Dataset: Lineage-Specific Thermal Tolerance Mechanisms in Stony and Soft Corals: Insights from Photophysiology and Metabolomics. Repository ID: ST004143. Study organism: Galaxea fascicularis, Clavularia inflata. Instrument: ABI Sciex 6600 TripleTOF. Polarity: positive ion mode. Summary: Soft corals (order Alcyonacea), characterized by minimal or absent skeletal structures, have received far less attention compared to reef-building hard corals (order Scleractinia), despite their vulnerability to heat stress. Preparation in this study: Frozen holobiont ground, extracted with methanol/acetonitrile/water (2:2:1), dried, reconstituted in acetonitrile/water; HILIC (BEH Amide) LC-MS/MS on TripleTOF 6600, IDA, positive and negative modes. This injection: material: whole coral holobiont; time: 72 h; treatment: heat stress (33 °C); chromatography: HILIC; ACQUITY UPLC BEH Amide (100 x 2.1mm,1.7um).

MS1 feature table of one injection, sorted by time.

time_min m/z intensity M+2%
0.83 445.334 1.0e6 -
0.83 106.065 9.5e5 -
0.84 793.485 8.7e6 -
0.84 319.227 6.9e6 -
0.84 313.274 6.8e6 -
0.84 585.452 3.1e6 -
0.84 311.258 2.9e6 -
0.84 309.242 2.7e6 -
0.84 766.545 2.3e6 -
0.84 261.221 1.9e6 -
0.84 267.179 1.8e6 -
0.84 317.247 1.7e6 -
0.84 341.210 1.7e6 -
0.84 493.245 1.5e6 -
0.84 203.143 1.5e6 -
0.84 525.357 1.2e6 -
0.85 129.066 1.3e6 -
0.85 149.096 9.4e5 -
0.87 510.379 1.0e7 -
0.87 332.258 7.6e6 -
0.87 160.097 6.9e6 -
0.87 277.216 3.7e6 -
0.87 603.405 2.8e6 -
0.87 423.309 2.8e6 -
0.87 223.148 8.7e5 -
0.88 392.243 9.4e6 -
0.88 362.326 8.4e6 -
0.88 375.289 5.0e6 -
0.88 390.264 4.8e6 -
0.88 335.222 4.7e6 -
0.88 409.331 4.5e6 -
0.88 427.259 2.4e6 -
0.88 332.221 2.0e6 -
0.88 357.279 1.8e6 -
0.88 358.237 1.5e6 -
0.88 593.276 1.3e6 -
0.88 330.242 1.2e6 -
0.88 474.358 1.1e6 -
0.88 433.308 1.1e6 -
0.88 325.217 8.7e5 -
